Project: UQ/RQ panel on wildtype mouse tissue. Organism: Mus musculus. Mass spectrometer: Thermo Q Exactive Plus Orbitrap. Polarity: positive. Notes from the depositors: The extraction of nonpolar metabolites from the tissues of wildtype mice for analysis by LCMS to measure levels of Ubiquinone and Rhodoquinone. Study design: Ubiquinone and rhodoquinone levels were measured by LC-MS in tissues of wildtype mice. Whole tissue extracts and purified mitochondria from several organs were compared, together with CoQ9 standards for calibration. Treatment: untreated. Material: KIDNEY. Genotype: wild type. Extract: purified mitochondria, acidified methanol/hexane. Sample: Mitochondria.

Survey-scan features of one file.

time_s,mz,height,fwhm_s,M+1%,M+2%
33,833.241,5.0e4,107,-,-
33,810.533,1.1e5,1,-,-
34,874.486,4.3e4,1,-,-
35,688.201,6.0e4,15,-,-
35,931.518,5.8e4,3,69,-
35,890.460,5.6e4,4,-,-
35,878.493,4.9e4,2,-,-
35,850.493,5.3e4,9,-,-
35,878.510,4.3e4,1,-,-
36,943.487,5.1e4,27,82,53
36,957.524,9.6e4,16,-,-
36,809.517,9.8e4,3,-,-
36,926.521,6.5e4,3,-,-
36,858.515,1.4e5,33,-,-
36,958.534,7.0e4,4,-,-
36,965.487,4.4e4,15,83,55
36,786.608,7.3e4,1,-,-
36,810.530,1.5e5,2,-,-
36,949.518,4.6e4,5,-,-
37,874.485,5.6e4,3,-,-
37,941.484,1.1e5,42,66,-
37,859.538,1.1e5,3,-,-
37,800.538,5.4e4,5,41,-
37,908.542,8.3e4,3,-,-
37,882.505,8.0e4,3,-,-
37,935.538,4.7e4,4,57,-
37,885.539,1.5e5,70,-,-
37,839.535,8.3e4,11,-,-
37,845.559,5.0e4,2,-,-
37,822.463,1.6e5,7,-,-
37,852.511,1.4e5,10,54,-
37,892.510,1.2e5,60,-,-
37,883.526,9.1e4,6,-,-
37,816.713,7.3e4,3,-,-
37,824.469,6.3e4,3,-,-
37,600.509,4.5e4,5,-,-
37,826.468,4.1e4,1,-,-
37,870.488,4.1e4,5,-,-
38,860.535,6.0e4,3,-,-
38,935.531,4.6e4,8,-,-
38,890.604,6.0e4,1,-,-
38,903.585,5.4e4,6,-,-
38,738.537,6.0e4,4,51,-
38,726.543,1.6e5,38,42,-
38,725.529,9.0e4,101,-,-
38,816.726,8.7e4,1,-,-
38,823.469,8.2e4,8,-,-
38,882.474,7.3e4,4,-,-
38,866.454,6.7e4,9,-,-
38,768.928,5.8e4,24,-,-
38,825.475,5.7e4,8,-,-
38,762.539,5.3e4,1,-,-
38,788.525,1.4e5,6,-,-
38,716.533,6.3e4,46,-,-
38,705.584,4.8e4,3,-,-
38,793.284,4.5e4,3,-,-
38,792.830,8.2e4,24,-,-
39,768.788,1.2e5,35,-,-
39,869.474,1.1e5,30,-,-
39,751.548,9.4e4,17,-,-
39,853.523,7.8e4,4,-,-
39,816.708,8.1e4,1,-,-
39,867.466,4.1e4,2,-,-
39,636.544,6.3e4,7,-,-
39,824.473,6.0e4,2,-,-
39,878.549,4.2e4,1,-,-
39,789.545,6.8e4,4,-,-
39,890.583,4.3e4,1,-,-
39,700.524,6.6e4,28,-,-
39,721.556,6.4e4,26,-,-
39,826.483,4.2e4,7,-,-
39,893.518,8.8e4,24,-,-
39,822.603,4.2e4,6,-,-
39,800.043,4.1e4,5,-,-
40,913.576,5.7e4,2,-,-
40,874.500,4.4e4,3,-,-
40,620.364,4.0e4,1,-,-
40,816.724,9.9e4,2,-,-
40,768.178,5.5e4,39,-,-
40,748.523,1.4e5,78,53,-
40,621.300,8.7e4,2,-,-
40,645.305,5.0e4,2,-,-
41,822.473,1.4e5,2,-,-
41,908.538,7.3e4,2,-,-
41,878.561,4.8e4,1,-,-
41,824.470,6.1e4,4,-,-
41,762.540,6.2e4,1,-,-
41,878.546,4.6e4,1,-,-
42,602.276,9.2e4,1,-,-
42,821.616,1.2e5,58,-,-
42,882.503,5.8e4,1,-,-
42,931.577,4.3e4,5,-,-
42,817.714,4.0e4,10,-,-
42,738.535,5.6e4,41,-,-
42,865.601,9.4e4,25,-,-
42,792.896,1.2e5,42,52,-
42,841.581,1.0e5,19,40,-
42,705.581,5.4e4,19,-,-
42,648.198,5.1e4,1,-,-
42,793.837,4.6e4,13,-,-
42,626.215,4.4e4,2,-,-
42,618.240,4.1e4,2,-,-
42,616.185,3.9e4,1,-,-
42,733.558,7.6e4,17,-,-
42,646.240,6.5e4,2,37,-
42,924.735,6.3e4,46,65,-
42,756.566,5.3e4,7,-,-
43,789.626,4.2e4,2,-,-
43,854.575,1.3e5,15,-,-
43,731.604,1.2e5,46,-,-
43,864.592,1.5e5,13,-,-
43,788.540,1.5e5,7,-,-
43,863.582,9.9e4,46,-,-
43,792.278,8.5e4,10,-,-
43,913.584,8.0e4,11,-,-
43,855.566,6.5e4,14,-,-
43,949.514,4.1e4,2,-,-
43,886.544,8.7e4,14,-,-
43,832.242,6.0e4,23,-,-
43,793.283,5.0e4,17,-,-
43,850.503,4.1e4,1,-,-
43,876.551,1.3e5,59,-,-
43,859.529,1.1e5,9,-,-
43,873.709,7.3e4,54,-,-
43,743.552,6.3e4,38,-,-
43,705.594,5.8e4,1,-,-
43,861.541,4.8e4,4,-,-
43,693.530,4.4e4,8,-,-
44,933.541,1.4e5,125,-,-
44,761.585,9.8e4,31,-,-
44,845.550,6.2e4,8,-,-
44,878.581,6.0e4,3,-,-
44,882.563,5.7e4,2,-,-
44,600.504,5.0e4,19,-,-
44,602.276,6.8e4,4,-,-
44,769.850,6.1e4,1,-,-
44,850.492,4.8e4,1,-,-
44,903.569,5.6e4,4,-,-
44,816.708,1.0e5,8,-,-
44,852.531,1.5e5,5,-,-
44,881.598,1.1e5,67,-,-
44,934.531,9.3e4,108,54,-
44,860.521,6.9e4,5,-,-
44,903.582,6.2e4,3,-,-
44,908.597,7.0e4,1,-,-
44,927.745,7.5e4,3,-,-
44,762.592,6.8e4,8,-,-
44,950.536,5.1e4,3,-,-
44,925.514,1.3e5,5,-,-
44,926.529,7.6e4,8,-,-
44,800.538,7.0e4,7,-,-
44,949.520,6.1e4,4,-,-
44,688.197,4.2e4,2,-,-
45,877.545,6.2e4,1,-,-
45,846.538,4.9e4,4,-,-
45,833.583,9.5e4,30,-,-
45,883.530,8.5e4,14,-,-
45,844.524,5.0e4,5,-,-
45,853.542,7.3e4,4,-,-
45,927.524,4.9e4,7,-,-
46,931.577,4.5e4,1,-,-
46,850.498,5.5e4,4,-,-
46,903.569,5.6e4,10,-,-
46,867.467,4.0e4,2,-,-
46,765.535,7.6e4,5,-,-
46,789.544,7.1e4,6,-,-
46,874.502,4.5e4,5,-,-
46,846.541,4.5e4,1,-,-
46,692.529,7.4e4,26,-,-
46,882.502,5.3e4,4,-,-
47,903.590,5.1e4,1,-,-
47,931.577,4.4e4,1,-,-
47,853.540,7.2e4,1,-,-
47,789.525,7.0e4,1,-,-
47,788.539,1.3e5,3,-,-
48,769.852,6.1e4,3,-,-
48,823.465,6.4e4,8,-,-
48,792.278,7.7e4,13,-,-
48,800.536,6.0e4,1,45,-
48,860.530,7.0e4,2,-,-
49,762.517,5.5e4,1,-,-
49,859.536,8.4e4,1,-,-
49,878.570,4.1e4,1,-,-
49,788.029,4.0e4,18,-,-
49,800.546,5.4e4,1,-,-
49,908.540,7.1e4,1,-,-
49,882.475,6.6e4,3,-,-
49,789.523,6.9e4,1,-,-
49,894.522,4.6e4,53,-,-
49,765.536,7.2e4,1,-,-
49,824.466,5.8e4,5,-,-
49,877.556,5.7e4,1,-,-
49,822.458,1.2e5,8,-,-
49,816.720,9.6e4,2,-,-
49,866.453,5.2e4,5,-,-
50,788.541,1.3e5,2,51,-
50,762.539,5.8e4,2,-,-
50,803.561,4.8e4,6,-,-
51,864.594,1.3e5,38,-,-
51,762.522,5.7e4,1,-,-
